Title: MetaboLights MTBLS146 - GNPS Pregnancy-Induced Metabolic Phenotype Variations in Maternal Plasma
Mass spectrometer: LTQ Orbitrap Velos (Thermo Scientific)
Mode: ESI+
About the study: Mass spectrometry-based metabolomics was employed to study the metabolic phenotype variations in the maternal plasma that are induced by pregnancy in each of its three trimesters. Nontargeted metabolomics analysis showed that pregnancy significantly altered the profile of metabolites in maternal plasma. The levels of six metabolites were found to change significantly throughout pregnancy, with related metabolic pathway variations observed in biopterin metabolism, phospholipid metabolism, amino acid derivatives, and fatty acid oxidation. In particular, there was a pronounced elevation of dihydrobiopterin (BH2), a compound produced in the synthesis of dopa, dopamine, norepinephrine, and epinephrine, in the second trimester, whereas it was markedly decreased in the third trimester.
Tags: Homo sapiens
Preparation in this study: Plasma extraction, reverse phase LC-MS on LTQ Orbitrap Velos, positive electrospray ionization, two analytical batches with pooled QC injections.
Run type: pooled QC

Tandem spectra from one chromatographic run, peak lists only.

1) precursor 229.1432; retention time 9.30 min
129.1108 32
141.1376 5
147.0854 38
185.0909 3
186.1383 5
187.1039 6
193.1536 11
197.1139 6
201.0817 5
211.1501 100

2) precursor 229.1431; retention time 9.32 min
111.0898 7
129.0831 30
141.1253 4
147.1160 41
186.1517 4
187.1541 6
193.1215 11
197.1156 7
201.0509 7
211.1603 100

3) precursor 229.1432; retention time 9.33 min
88.1164 5
111.0787 5
129.0813 29
147.0825 38
186.1070 5
187.1038 4
193.1195 11
197.0618 7
201.0253 7
211.1326 100

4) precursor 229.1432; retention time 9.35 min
88.0980 4
111.0804 6
129.1038 29
141.1403 4
147.0771 40
187.2199 5
193.1222 11
197.0797 6
201.0627 7
211.1396 100

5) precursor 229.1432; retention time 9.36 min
111.1220 6
129.0735 35
141.1691 5
147.1050 42
187.1251 6
193.1149 13
197.0381 7
201.0420 9
211.1524 100
214.2180 3

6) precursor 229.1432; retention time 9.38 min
88.1129 5
111.0875 6
129.0934 33
147.0622 39
186.0619 4
187.1234 4
193.1051 11
197.0924 7
201.0457 10
211.1450 100

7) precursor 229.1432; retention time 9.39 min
88.1005 5
111.0778 5
129.0793 30
141.1139 4
147.0500 36
187.1617 5
193.1292 13
197.0279 6
201.0133 11
211.1306 100

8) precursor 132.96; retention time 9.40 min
87.0646 6
89.0149 100
101.0514 18
105.1046 16

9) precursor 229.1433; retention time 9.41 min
111.1223 6
129.1219 33
147.1008 39
183.1086 3
186.1703 3
187.1624 5
193.1490 12
197.1071 8
201.0692 11
211.2079 100

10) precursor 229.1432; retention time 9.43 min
88.1211 4
111.0608 5
129.0740 30
141.0981 5
147.0492 38
187.1646 5
193.0868 11
197.0497 6
200.9902 10
211.1144 100

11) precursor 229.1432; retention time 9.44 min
111.0702 6
129.0425 32
141.1299 4
147.0533 37
183.0747 4
187.1978 4
193.0961 11
197.0732 6
201.0302 12
211.1115 100

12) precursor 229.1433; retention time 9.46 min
111.1176 6
129.1091 31
147.0755 38
183.0417 4
185.0918 4
187.1356 4
193.1637 11
197.0900 6
201.0499 12
211.1655 100

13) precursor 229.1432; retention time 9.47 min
83.1064 5
111.0746 6
129.0628 32
141.1824 5
147.1160 38
187.1310 5
193.1053 12
197.0994 7
201.0187 11
211.1361 100

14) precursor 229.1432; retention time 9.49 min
111.1162 7
129.0825 30
141.1135 4
147.0663 40
185.0778 4
187.1828 5
193.0800 12
197.0804 7
201.0119 11
211.1258 100

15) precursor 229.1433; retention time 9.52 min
83.0573 4
88.1090 3
129.0550 31
141.0944 5
147.0491 40
187.1093 6
193.1196 11
197.0586 6
201.0424 9
211.0967 100

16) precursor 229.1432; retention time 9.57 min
111.1106 6
129.0703 31
147.0947 39
183.0494 3
185.0446 3
187.1487 4
193.0967 10
197.0700 6
201.1041 6
211.1227 100

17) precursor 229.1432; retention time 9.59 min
83.1088 4
88.1199 5
111.0882 7
129.0970 32
141.1567 5
147.0567 40
193.1193 13
197.0525 7
201.0547 6
211.1493 100

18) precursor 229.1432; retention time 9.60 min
83.0988 4
88.1061 4
111.1073 6
129.0699 30
141.0904 5
147.0571 37
193.1184 11
197.0143 6
201.0350 6
211.1083 100

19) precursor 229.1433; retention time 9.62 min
88.0866 6
111.0849 6
129.0538 33
141.1131 4
147.0342 36
193.1056 12
197.0114 8
201.0355 6
211.0956 100
214.1527 4

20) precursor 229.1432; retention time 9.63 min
111.0897 6
129.0823 30
141.0958 4
147.0754 39
185.0998 3
187.1129 4
193.1097 12
197.0995 6
201.1101 5
211.1213 100

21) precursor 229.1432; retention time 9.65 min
83.1146 5
111.1081 6
129.0582 33
141.1597 5
147.0468 38
187.1038 5
193.0843 11
197.0066 7
201.0219 5
211.1010 100

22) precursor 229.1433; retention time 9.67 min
111.0682 8
129.0548 35
141.0970 4
147.0608 41
181.0684 13
187.0928 4
193.1327 14
196.9464 8
200.9892 4
211.0781 100

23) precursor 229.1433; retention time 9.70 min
83.1104 5
111.1258 7
129.0660 31
141.1447 5
147.0856 42
181.1195 14
193.1188 13
197.0974 7
201.0519 5
211.1760 100

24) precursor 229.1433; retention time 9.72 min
111.1187 6
129.0840 31
147.1066 37
181.1500 13
183.0883 4
185.1293 5
187.1568 4
193.1112 13
197.1200 8
211.1827 100

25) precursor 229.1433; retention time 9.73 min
83.1164 5
88.1215 5
111.0840 6
129.0629 34
141.0850 4
147.1004 37
181.1278 10
193.1045 11
197.0453 8
211.1342 100

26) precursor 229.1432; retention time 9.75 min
111.1042 6
129.0982 33
141.1147 5
147.1061 40
181.1354 8
187.1204 4
193.1494 11
197.1228 8
201.1803 4
211.1483 100

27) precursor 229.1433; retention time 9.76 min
111.0725 6
129.0510 33
141.1523 5
147.0591 41
181.0763 4
185.0672 3
193.1052 13
197.0207 6
201.0506 3
211.0947 100

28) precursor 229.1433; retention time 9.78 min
83.1038 3
111.0616 6
129.0414 30
141.0891 4
147.0276 38
185.0735 4
187.1548 3
193.0815 13
197.0371 6
211.1040 100

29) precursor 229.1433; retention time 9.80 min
111.0896 6
129.0720 30
147.1019 38
185.0985 4
187.1205 4
193.1180 12
197.0413 8
201.0706 5
211.1328 100
211.7569 5

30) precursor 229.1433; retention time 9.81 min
83.1038 4
88.0754 5
111.0881 5
129.0906 30
141.0746 4
147.0472 38
193.1195 11
197.0656 8
201.0267 4
211.0914 100

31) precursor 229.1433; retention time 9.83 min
88.1097 6
111.1180 6
129.0527 31
141.0886 4
147.0613 41
187.1679 4
193.1127 12
197.0593 7
201.0782 4
211.1543 100

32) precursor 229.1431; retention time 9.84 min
83.1074 4
111.0645 5
129.0699 30
147.0412 38
183.0463 5
187.1277 4
193.1117 12
197.1764 7
201.0741 5
211.1321 100

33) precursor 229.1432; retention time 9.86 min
83.0995 4
111.0438 8
129.0559 33
141.0502 4
147.0272 40
187.0743 5
193.0906 11
197.0127 9
201.0194 5
211.1057 100

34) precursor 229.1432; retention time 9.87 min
111.1349 6
129.0829 33
141.1165 4
147.1038 35
183.0494 5
187.1519 5
193.1187 11
197.1003 7
201.0504 4
211.1371 100

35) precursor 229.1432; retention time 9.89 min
88.1077 5
111.0644 6
129.0932 34
141.1188 5
147.0656 40
183.0325 6
193.1201 12
197.0978 8
201.0806 5
211.1170 100

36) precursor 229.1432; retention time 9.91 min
111.1297 6
129.1170 32
147.0970 38
183.1021 4
185.1584 5
193.1431 12
197.0854 6
199.1095 4
201.0757 4
211.1679 100

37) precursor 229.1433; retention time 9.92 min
88.1221 5
111.0950 6
129.0825 29
141.1032 5
147.0772 38
183.0468 7
193.1164 11
197.0889 8
201.0539 5
211.1587 100

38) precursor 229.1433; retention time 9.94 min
88.0981 5
111.0710 6
129.0383 30
141.0828 4
147.0298 36
183.0283 4
187.0940 4
193.1207 10
197.0379 8
211.1071 100

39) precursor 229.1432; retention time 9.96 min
111.1512 6
129.1060 31
141.1306 4
147.1013 38
183.0870 4
185.0800 5
187.1734 3
193.1454 12
197.1314 6
211.1352 100

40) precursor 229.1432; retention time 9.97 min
83.0833 5
88.0995 5
111.0403 5
129.0475 31
147.0245 41
187.1023 6
193.0912 10
197.0032 7
201.0270 4
211.1136 100

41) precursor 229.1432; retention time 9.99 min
111.1364 6
129.1127 31
141.1347 6
147.1027 38
185.1104 4
187.1855 4
193.1416 12
197.0924 7
201.1055 4
211.1395 100

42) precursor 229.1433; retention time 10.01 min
111.1031 5
129.0936 32
141.1543 4
147.0822 36
185.1725 5
187.0960 4
193.1142 12
197.0888 8
201.0847 5
211.1614 100

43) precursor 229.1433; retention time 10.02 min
111.1119 6
129.0805 31
141.1409 4
147.0728 41
187.1370 5
193.1374 13
197.1302 8
198.1188 4
201.0555 5
211.1439 100

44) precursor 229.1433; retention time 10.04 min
88.1085 5
111.1018 6
129.0605 32
141.0981 4
147.0484 36
185.0404 4
193.1593 12
197.1636 9
201.0297 6
211.1139 100

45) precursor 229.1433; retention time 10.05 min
129.1211 32
147.0961 41
183.1395 4
185.1613 5
186.1539 3
187.1180 4
193.1481 12
197.1050 8
201.0954 6
211.1397 100

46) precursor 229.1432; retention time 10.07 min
88.1247 5
111.0874 7
129.0768 33
147.0881 38
183.1213 4
187.1147 4
193.1138 12
197.1429 8
201.1421 6
211.1566 100

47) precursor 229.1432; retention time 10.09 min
88.0684 5
111.0782 6
129.0539 31
147.0457 40
186.0827 5
187.0534 6
193.1116 12
197.0755 7
201.0154 7
211.0839 100

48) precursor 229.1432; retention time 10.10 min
111.1311 6
129.0567 32
147.0405 36
183.0308 5
186.1009 4
187.1262 6
193.1087 12
197.0562 7
201.0994 7
211.1332 100

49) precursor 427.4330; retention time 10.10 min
338.7829 3
339.7155 93
394.8207 13
395.7382 100

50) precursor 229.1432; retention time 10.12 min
111.1492 6
129.0786 31
141.0831 4
147.0533 38
185.1546 4
187.1485 5
193.1015 13
197.0817 8
201.0715 6
211.1301 100

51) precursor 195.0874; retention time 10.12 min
89.0597 9
133.0649 12
135.0858 12
138.0725 100
149.1210 20
150.0868 9
151.0256 14
163.0422 15
166.1157 8
177.1136 35

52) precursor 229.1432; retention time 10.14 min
111.1085 7
129.0828 30
141.1169 4
147.0718 36
186.1253 4
187.1164 6
193.1535 11
197.0866 8
201.1151 5
211.1512 100

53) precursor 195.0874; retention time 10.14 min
89.0798 10
133.0841 11
135.1079 13
138.0569 100
149.1095 23
150.0855 10
151.0186 16
163.0641 18
166.1077 10
177.0942 36

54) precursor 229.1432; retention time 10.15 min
83.1091 4
88.1093 4
111.1012 6
129.1023 31
147.0745 38
187.0843 6
193.1295 13
197.0841 8
201.0807 5
211.1223 100

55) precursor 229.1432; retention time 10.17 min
88.1015 6
129.0709 28
141.0925 4
147.0470 37
185.1264 4
187.0764 4
193.1170 10
197.0367 7
201.0981 5
211.1106 100

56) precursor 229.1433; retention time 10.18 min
83.1158 4
111.0860 6
129.0875 29
141.1285 4
147.0793 37
187.1340 4
193.1242 9
197.0779 7
201.0821 4
211.1182 100

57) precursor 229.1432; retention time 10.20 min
88.1136 4
111.0842 6
129.0868 30
141.1819 4
147.0724 37
187.0938 5
193.1283 12
197.0768 9
201.0830 4
211.1255 100

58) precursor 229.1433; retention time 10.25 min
111.0921 5
129.0903 29
141.0992 5
147.0692 38
187.1325 6
193.1296 11
197.0684 8
198.2072 4
201.1069 4
211.1272 100

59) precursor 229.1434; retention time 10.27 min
83.1140 4
88.1110 5
111.0919 5
129.0608 29
147.0846 35
187.0940 5
193.1081 11
197.0868 9
202.0582 4
211.1454 100

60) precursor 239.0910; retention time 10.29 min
182.2315 61
183.1249 8
195.2148 48
197.1414 13
203.2252 15
207.1508 40
211.1151 28
220.2700 100
222.2435 9
224.1830 12

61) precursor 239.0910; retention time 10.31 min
179.3677 100
193.1183 32
221.1862 58

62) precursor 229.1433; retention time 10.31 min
88.0931 6
111.0852 7
129.1028 31
141.0791 4
147.0894 40
187.0992 5
193.1375 11
197.1383 8
199.1068 4
211.1311 100

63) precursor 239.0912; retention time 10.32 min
193.0684 76
221.0964 100

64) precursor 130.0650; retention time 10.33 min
74.0787 100
85.0393 12
86.0398 8
86.9868 64
97.0661 4
98.1021 30
99.0804 7
100.0362 5
103.0780 15
112.0764 29

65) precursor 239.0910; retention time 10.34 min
193.0780 72
221.1203 100

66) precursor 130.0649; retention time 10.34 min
74.0872 100
84.0872 32
85.0463 11
86.0997 9
86.9793 60
98.1342 22
102.1355 20
103.0601 11
112.0665 28
113.0661 12

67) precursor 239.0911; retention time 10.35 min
193.0767 74
221.0830 100

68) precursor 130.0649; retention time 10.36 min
74.0667 100
84.0854 32
85.0223 17
86.0795 10
87.0002 68
99.0319 8
100.0053 3
101.0209 4
112.1243 28
113.0972 10

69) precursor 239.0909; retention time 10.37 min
179.0933 100
193.0679 61
221.0752 80

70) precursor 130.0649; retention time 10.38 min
74.0982 100
84.1086 29
85.0026 11
86.0126 7
86.9834 68
98.0933 15
101.0559 5
102.1079 15
103.1403 9
113.1362 11

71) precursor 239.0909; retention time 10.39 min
193.1132 78
221.0929 100

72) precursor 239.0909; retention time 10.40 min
179.1362 100
193.1263 61
221.1491 83

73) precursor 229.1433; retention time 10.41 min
88.1013 5
111.1264 7
129.0932 29
141.1470 4
147.1002 41
185.1039 4
187.1208 7
193.0977 11
197.0927 9
211.1305 100

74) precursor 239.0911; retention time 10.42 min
193.1523 73
221.1374 100

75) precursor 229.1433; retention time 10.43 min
111.1188 6
129.1265 33
141.1660 5
147.1205 41
183.1736 3
187.1576 5
193.1513 11
197.1443 9
201.2298 5
211.1542 100

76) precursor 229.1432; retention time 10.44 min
83.0883 5
88.1002 6
111.0843 7
129.0658 32
147.0569 42
187.1204 8
193.0748 12
197.0983 10
201.1020 4
211.1067 100

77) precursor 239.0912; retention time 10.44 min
179.1159 100
182.1736 3
193.1077 57
207.0984 3
211.0370 2
221.1073 84

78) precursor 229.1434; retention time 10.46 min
83.1037 4
88.1212 8
111.1075 7
129.0854 31
147.0859 41
187.1150 5
193.1356 12
197.1087 9
201.0998 4
211.1284 100

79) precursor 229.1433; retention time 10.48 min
83.1176 4
88.1107 6
111.0898 7
129.0839 32
147.0674 47
187.1467 4
193.1273 12
197.1237 11
201.1087 5
211.1358 100

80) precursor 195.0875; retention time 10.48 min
133.0911 7
135.0887 9
138.0767 100
149.0950 14
150.0948 6
151.0560 8
163.0420 9
166.1617 5
167.0818 5
177.0810 26

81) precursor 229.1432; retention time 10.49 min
88.1168 7
111.0804 7
129.0617 32
141.1830 4
147.0812 38
187.1377 5
193.1784 12
197.0900 10
201.1263 4
211.1412 100

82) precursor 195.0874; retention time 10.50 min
89.0951 6
133.1381 9
135.1475 8
138.0960 100
149.1151 15
150.1201 7
151.0820 8
163.0616 10
166.1230 7
177.1225 27

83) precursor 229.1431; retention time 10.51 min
85.1161 4
88.1176 7
111.1055 5
129.1203 32
147.0749 38
187.1855 7
193.1328 10
197.0856 8
211.1606 100
212.1476 7

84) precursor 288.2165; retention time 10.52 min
85.0881 100
127.1550 47
144.1401 8
211.0492 2
270.2130 3

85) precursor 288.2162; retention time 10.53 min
85.0587 31
127.1572 15
144.1209 2
229.1875 100

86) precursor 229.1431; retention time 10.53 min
83.0848 5
88.0953 4
111.0915 4
129.0691 33
147.0855 41
187.1482 9
193.1061 11
197.0917 8
211.1397 100
212.1572 7

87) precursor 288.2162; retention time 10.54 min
85.0304 33
127.1162 15
144.0940 2
229.1378 100

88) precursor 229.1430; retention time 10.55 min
111.0528 5
129.0549 29
147.0838 42
183.0398 4
187.1338 11
193.1002 12
197.0924 9
201.1330 5
211.1461 100
212.1891 9

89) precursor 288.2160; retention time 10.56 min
85.0477 31
127.1519 14
144.1403 3
229.1988 100

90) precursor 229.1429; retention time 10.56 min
85.0731 6
88.1185 5
111.0457 7
129.0369 33
147.1108 40
187.1160 12
193.1331 10
197.0540 9
211.1202 100
212.1848 7

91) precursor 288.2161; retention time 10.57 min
85.0576 30
127.1372 16
144.1450 3
229.1770 100

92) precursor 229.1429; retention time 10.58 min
88.0926 6
111.0592 7
129.0384 34
147.0199 44
187.1135 12
193.0843 12
197.1150 10
201.0722 5
211.1486 100
212.1195 8

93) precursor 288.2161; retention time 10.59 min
85.0603 32
127.1255 15
229.1904 100

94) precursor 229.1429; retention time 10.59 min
88.0432 6
111.1295 8
129.0699 36
147.0625 49
187.1051 12
193.1317 9
197.1195 11
201.1635 6
211.0846 100
212.1660 6

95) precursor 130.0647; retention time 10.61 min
58.0648 11
74.0702 77
85.0773 21
86.0026 35
87.0308 100
97.0370 8
99.1360 16
102.0940 42
112.1059 62
113.1052 34

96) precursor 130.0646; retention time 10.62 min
58.0679 8
86.0308 8
86.9927 100
88.1124 14
98.0879 32
99.1044 6
102.1136 18
112.1226 29
116.0261 2
126.0991 2

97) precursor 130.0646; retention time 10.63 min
60.0049 5
69.0231 4
83.0266 5
85.0471 15
87.0060 100
88.1055 14
90.9827 8
100.9594 6
113.1351 21

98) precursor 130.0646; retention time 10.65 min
84.1051 52
85.0610 8
86.1179 7
86.9767 100
90.9957 6
95.0117 3
97.0784 3
104.1016 4
113.1038 25
114.0425 3

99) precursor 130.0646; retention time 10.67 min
74.1050 58
75.1088 4
85.0118 37
86.0908 12
87.0671 100
88.1194 7
99.0863 11
100.0431 6
101.0696 4
102.1381 24

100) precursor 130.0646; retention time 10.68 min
84.0759 72
86.0458 32
86.9749 100
91.0471 3
98.0313 27
99.0217 16
101.0902 5
102.9422 6
112.1033 41
113.1394 20

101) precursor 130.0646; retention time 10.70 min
71.0950 3
86.1065 19
87.0350 100
91.0689 5
98.0918 26
99.0840 7
109.8945 2
113.1175 9
117.0351 2

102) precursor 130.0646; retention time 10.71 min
58.0654 8
85.0865 7
86.1161 14
87.0089 100
98.1059 42
99.1235 11
101.1094 5
103.0525 5
108.1495 3
113.1551 14

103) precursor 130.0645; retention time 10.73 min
83.0809 2
85.1102 22
86.1070 12
87.0240 100
99.0585 7
100.1190 2
103.1372 12
114.1563 2
117.1152 2

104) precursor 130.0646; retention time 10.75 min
58.0579 9
74.0306 34
84.1116 49
85.0587 21
86.1157 12
86.9618 100
88.0887 16
98.9758 16
102.1324 21
113.1239 12

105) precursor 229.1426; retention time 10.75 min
88.0986 6
111.0679 7
129.0668 36
147.0848 46
186.1031 6
187.1135 15
193.1338 12
197.0878 10
201.1344 7
211.1422 100

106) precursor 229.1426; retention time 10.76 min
111.0937 9
129.0608 31
141.1801 5
147.0479 43
187.1505 14
193.1117 11
197.0681 12
198.9208 4
201.0832 6
211.0950 100

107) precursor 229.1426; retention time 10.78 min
88.1193 5
129.0687 30
141.0571 5
147.0425 40
173.1375 4
187.1203 13
193.1194 11
197.0550 12
201.1022 5
211.0851 100

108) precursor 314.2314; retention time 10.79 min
135.1312 11
144.1559 2
153.1233 18
171.1553 3
255.1999 100
282.3093 2

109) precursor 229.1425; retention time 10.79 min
88.0772 11
111.0624 7
129.0570 34
141.1176 5
147.1100 40
187.1464 15
193.1184 9
197.1041 10
201.1567 6
211.1479 100

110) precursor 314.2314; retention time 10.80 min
135.1794 11
144.1481 2
153.1541 17
171.1695 2
255.2498 100
282.3246 2

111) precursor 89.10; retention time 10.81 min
59.0509 100
69.0880 8
72.0924 74
75.0735 18
77.0741 45

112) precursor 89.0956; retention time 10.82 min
59.0399 100
70.0448 33
71.0839 59
75.0768 7
77.0655 38

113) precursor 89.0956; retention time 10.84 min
57.0543 100
61.9143 18
76.1073 5
77.1006 9
79.0555 4

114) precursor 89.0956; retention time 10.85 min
57.0838 100
59.0662 77
61.0230 3
62.0931 7
70.0752 9
73.0843 3
75.0927 5
77.0962 15

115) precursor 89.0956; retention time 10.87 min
55.9929 3
57.0823 100
58.0458 26
59.0564 80
61.0678 5
68.9894 4
75.0595 8
77.1101 16

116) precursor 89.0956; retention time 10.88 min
57.0874 100
59.0481 35
70.0984 8
71.0429 25
72.0676 21
72.9865 9
75.0833 2

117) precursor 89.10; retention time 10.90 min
55.9148 8
57.0715 100
58.1388 19
59.1330 60
61.1728 5
62.1325 11
69.1707 12
70.1065 7
71.1243 24
72.0287 18

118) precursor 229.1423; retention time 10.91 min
83.0668 4
129.0664 30
147.0395 36
173.1561 5
187.1514 19
193.1173 11
197.2139 16
201.1171 6
211.1356 100
212.1992 5
